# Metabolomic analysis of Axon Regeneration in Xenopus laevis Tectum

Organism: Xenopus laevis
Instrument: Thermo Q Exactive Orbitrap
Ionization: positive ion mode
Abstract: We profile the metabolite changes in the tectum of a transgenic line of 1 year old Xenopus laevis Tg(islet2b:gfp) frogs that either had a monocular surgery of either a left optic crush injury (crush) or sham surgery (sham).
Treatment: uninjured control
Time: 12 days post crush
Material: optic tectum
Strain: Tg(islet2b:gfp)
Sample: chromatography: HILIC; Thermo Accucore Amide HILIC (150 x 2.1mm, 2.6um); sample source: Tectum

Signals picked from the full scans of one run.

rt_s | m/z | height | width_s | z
5 | 669.4177 | 1.0e5 | 5 | -
5 | 283.1748 | 9.9e4 | 4 | -
5 | 195.1225 | 9.8e4 | 4 | -
5 | 786.4750 | 9.7e4 | 4 | 1
5 | 90.9771 | 9.7e4 | 4 | -
5 | 465.2607 | 9.6e4 | 4 | -
5 | 363.1409 | 9.4e4 | 7 | -
5 | 104.1017 | 9.4e4 | 8 | -
5 | 136.1120 | 9.2e4 | 4 | -
5 | 387.0866 | 9.1e4 | 4 | -
5 | 148.1330 | 9.1e4 | 4 | -
5 | 155.1541 | 8.8e4 | 4 | -
5 | 356.3153 | 8.6e4 | 4 | -
5 | 477.3092 | 8.5e4 | 4 | -
5 | 120.0809 | 8.5e4 | 6 | -
5 | 119.1261 | 8.4e4 | 4 | -
5 | 312.3620 | 8.3e4 | 4 | -
11 | 698.4225 | 1.2e6 | 4 | 1
11 | 587.2737 | 1.2e6 | 4 | 1
11 | 296.2941 | 1.1e6 | 3 | -
11 | 326.3774 | 1.1e6 | 4 | 1
11 | 553.3127 | 1.1e6 | 4 | -
11 | 641.3650 | 1.1e6 | 4 | 1
11 | 313.1978 | 1.1e6 | 4 | -
11 | 318.2785 | 1.1e6 | 4 | 1
11 | 437.2348 | 1.0e6 | 4 | 1
11 | 631.2998 | 1.0e6 | 3 | 1
11 | 103.0950 | 1.0e6 | 4 | -
11 | 146.9801 | 9.7e5 | 3 | -
11 | 664.4615 | 9.6e5 | 4 | 1
11 | 69.0454 | 9.6e5 | 3 | -
11 | 130.1589 | 9.4e5 | 4 | -
11 | 95.0608 | 9.4e5 | 4 | -
11 | 312.2890 | 9.1e5 | 4 | -
11 | 372.2583 | 9.0e5 | 3 | 1
11 | 153.1384 | 8.9e5 | 3 | -
11 | 520.3316 | 8.9e5 | 4 | 1
11 | 541.2610 | 8.5e5 | 4 | -
11 | 348.3253 | 8.4e5 | 3 | 1
11 | 240.1800 | 8.4e5 | 3 | -
11 | 81.0453 | 8.4e5 | 4 | -
11 | 493.3126 | 8.3e5 | 4 | -
11 | 111.0918 | 8.2e5 | 4 | -
11 | 215.1251 | 8.0e5 | 3 | -
11 | 331.2084 | 8.0e5 | 4 | -
11 | 337.1457 | 7.8e5 | 3 | 1
11 | 675.3259 | 7.8e5 | 4 | -
11 | 242.2837 | 7.7e5 | 4 | -
11 | 537.3387 | 7.7e5 | 4 | 1
11 | 160.1330 | 7.6e5 | 6 | -
11 | 308.2424 | 7.6e5 | 4 | 1
11 | 708.4879 | 7.6e5 | 4 | 1
11 | 444.3310 | 7.5e5 | 4 | 1
11 | 212.1488 | 7.4e5 | 3 | -
11 | 100.1124 | 7.4e5 | 4 | -
11 | 330.3148 | 7.3e5 | 4 | -
11 | 270.2787 | 7.3e5 | 3 | -
11 | 129.1386 | 7.2e5 | 4 | -
11 | 208.1176 | 7.1e5 | 3 | -
11 | 509.2866 | 7.0e5 | 3 | -
11 | 195.1224 | 6.9e5 | 3 | -
11 | 123.0791 | 6.9e5 | 4 | -
11 | 449.2864 | 6.8e5 | 3 | -
11 | 150.1275 | 6.8e5 | 4 | -
11 | 233.0781 | 6.8e5 | 4 | -
11 | 481.2609 | 6.8e5 | 4 | 1
11 | 527.2735 | 6.8e5 | 4 | 1
11 | 182.1900 | 6.7e5 | 4 | 1
11 | 141.1384 | 6.6e5 | 4 | -
11 | 314.3045 | 6.6e5 | 4 | -
11 | 132.0031 | 6.5e5 | 4 | -
11 | 543.2476 | 6.4e5 | 4 | -
11 | 366.2914 | 6.4e5 | 4 | -
11 | 472.3623 | 6.3e5 | 3 | -
11 | 127.1230 | 6.3e5 | 3 | -
11 | 585.2873 | 6.1e5 | 3 | -
11 | 368.4243 | 6.0e5 | 4 | 1
11 | 742.4486 | 6.0e5 | 4 | 1
11 | 371.0915 | 5.9e5 | 4 | -
11 | 478.2919 | 5.9e5 | 4 | 1
11 | 336.2736 | 5.8e5 | 3 | -
11 | 685.3911 | 5.7e5 | 3 | -
11 | 302.2837 | 5.7e5 | 3 | -
11 | 202.1798 | 5.7e5 | 4 | -
11 | 719.3521 | 5.5e5 | 4 | -
11 | 516.3884 | 5.5e5 | 3 | 1
11 | 506.3234 | 5.5e5 | 3 | 1
11 | 251.1849 | 5.4e5 | 3 | -
11 | 114.1278 | 5.4e5 | 4 | -
11 | 564.3578 | 5.3e5 | 4 | 1
11 | 270.3149 | 5.1e5 | 4 | -
11 | 786.4750 | 5.0e5 | 4 | 1
11 | 483.2473 | 5.0e5 | 4 | 1
11 | 205.1907 | 5.0e5 | 3 | -
11 | 416.2843 | 4.8e5 | 6 | -
11 | 239.1484 | 4.8e5 | 4 | -
11 | 91.0545 | 4.8e5 | 3 | -
11 | 571.2996 | 4.8e5 | 4 | -
11 | 303.1409 | 4.8e5 | 3 | -
11 | 338.2600 | 4.8e5 | 4 | 1
11 | 312.3618 | 4.7e5 | 4 | -
11 | 374.3409 | 4.7e5 | 4 | -
11 | 581.3647 | 4.6e5 | 4 | 1
11 | 525.2871 | 4.4e5 | 6 | -
11 | 340.3203 | 4.4e5 | 4 | -
11 | 90.9771 | 4.4e5 | 4 | -
11 | 121.9745 | 4.3e5 | 5 | -
11 | 122.0965 | 4.1e5 | 3 | -
11 | 752.5141 | 4.1e5 | 4 | -
11 | 280.2994 | 4.0e5 | 6 | -
11 | 136.1119 | 3.9e5 | 4 | -
11 | 173.0782 | 3.9e5 | 4 | -
11 | 155.1540 | 3.8e5 | 3 | -
11 | 158.1537 | 3.8e5 | 4 | -
11 | 550.3493 | 3.8e5 | 3 | 1
11 | 117.1023 | 3.7e5 | 4 | -
11 | 285.3274 | 3.7e5 | 4 | 1
11 | 296.2425 | 3.7e5 | 3 | -
11 | 387.0863 | 3.6e5 | 3 | -
11 | 356.3152 | 3.6e5 | 4 | -
11 | 313.3205 | 3.6e5 | 3 | -
11 | 615.3259 | 3.6e5 | 4 | -
11 | 120.0808 | 3.5e5 | 6 | -
11 | 729.4173 | 3.5e5 | 4 | -
11 | 363.1407 | 3.5e5 | 4 | -
11 | 499.2212 | 3.5e5 | 4 | -
11 | 560.4144 | 3.4e5 | 3 | -
11 | 763.3780 | 3.4e5 | 6 | -
11 | 250.2008 | 3.3e5 | 3 | -
11 | 386.2376 | 3.2e5 | 4 | -
11 | 140.0680 | 3.2e5 | 4 | -
11 | 222.1696 | 3.2e5 | 6 | -
11 | 94.0656 | 3.1e5 | 8 | -
11 | 258.2785 | 3.1e5 | 4 | -
11 | 342.2114 | 3.0e5 | 3 | -
11 | 347.1668 | 3.0e5 | 4 | -
11 | 462.2971 | 3.0e5 | 3 | -
11 | 405.2603 | 3.0e5 | 4 | -
11 | 101.1077 | 3.0e5 | 6 | -
11 | 156.0418 | 2.8e5 | 4 | -
11 | 608.3839 | 2.8e5 | 3 | -
11 | 625.3910 | 2.8e5 | 4 | -
11 | 228.2318 | 2.8e5 | 5 | -
11 | 97.0764 | 2.8e5 | 4 | -
11 | 169.1697 | 2.7e5 | 6 | -
11 | 71.0821 | 2.7e5 | 4 | -
11 | 659.3522 | 2.7e5 | 6 | -
11 | 391.1928 | 2.7e5 | 3 | -
11 | 134.0962 | 2.6e5 | 3 | -
11 | 428.3363 | 2.6e5 | 3 | -
11 | 434.2656 | 2.6e5 | 4 | -
11 | 400.3049 | 2.6e5 | 4 | -
11 | 259.1147 | 2.5e5 | 4 | -
11 | 183.1620 | 2.5e5 | 3 | -
11 | 405.0525 | 2.4e5 | 3 | -
11 | 268.2112 | 2.4e5 | 3 | -
11 | 460.3104 | 2.4e5 | 4 | -
11 | 495.0894 | 2.3e5 | 3 | -
11 | 594.3755 | 2.3e5 | 5 | -
11 | 130.1226 | 2.3e5 | 3 | -
11 | 389.2500 | 2.3e5 | 4 | -
11 | 148.0966 | 2.3e5 | 4 | -
11 | 276.2682 | 2.2e5 | 6 | -
11 | 106.0865 | 2.2e5 | 4 | -
11 | 474.2905 | 2.2e5 | 4 | -
11 | 114.0663 | 2.2e5 | 4 | -
11 | 280.1904 | 2.2e5 | 3 | -
11 | 285.2898 | 2.2e5 | 3 | -
11 | 439.2214 | 2.1e5 | 6 | -
11 | 673.3395 | 2.1e5 | 4 | -
11 | 368.2884 | 2.1e5 | 7 | -
11 | 326.2528 | 2.1e5 | 4 | -
11 | 115.1230 | 2.0e5 | 4 | -
11 | 90.0918 | 1.8e5 | 7 | -
11 | 796.5399 | 1.8e5 | 3 | -
11 | 183.1489 | 1.8e5 | 4 | -
11 | 283.1744 | 1.7e5 | 6 | -
11 | 75.0940 | 1.7e5 | 7 | -
11 | 703.3779 | 1.7e5 | 8 | -
11 | 252.1437 | 1.6e5 | 7 | -
11 | 271.2740 | 1.6e5 | 5 | -
11 | 81.9883 | 1.6e5 | 6 | -
11 | 141.1020 | 1.6e5 | 4 | -
11 | 289.1249 | 1.5e5 | 9 | -
11 | 200.2369 | 1.5e5 | 4 | -
11 | 354.2842 | 1.4e5 | 4 | -
11 | 747.4040 | 1.4e5 | 7 | -
11 | 669.4169 | 1.4e5 | 4 | -
11 | 376.3566 | 1.4e5 | 4 | -
11 | 91.0536 | 1.4e5 | 3 | -
11 | 334.2863 | 1.3e5 | 6 | -
11 | 158.9639 | 1.3e5 | 5 | -
11 | 511.0847 | 1.3e5 | 8 | -
11 | 291.2154 | 1.3e5 | 3 | -
11 | 830.5002 | 1.2e5 | 5 | -
11 | 550.6269 | 1.2e5 | 5 | -
11 | 468.3886 | 1.2e5 | 6 | -
11 | 97.0401 | 1.2e5 | 8 | -
23 | 432.2791 | 1.2e6 | 4 | 1
23 | 261.1302 | 1.2e6 | 4 | 1
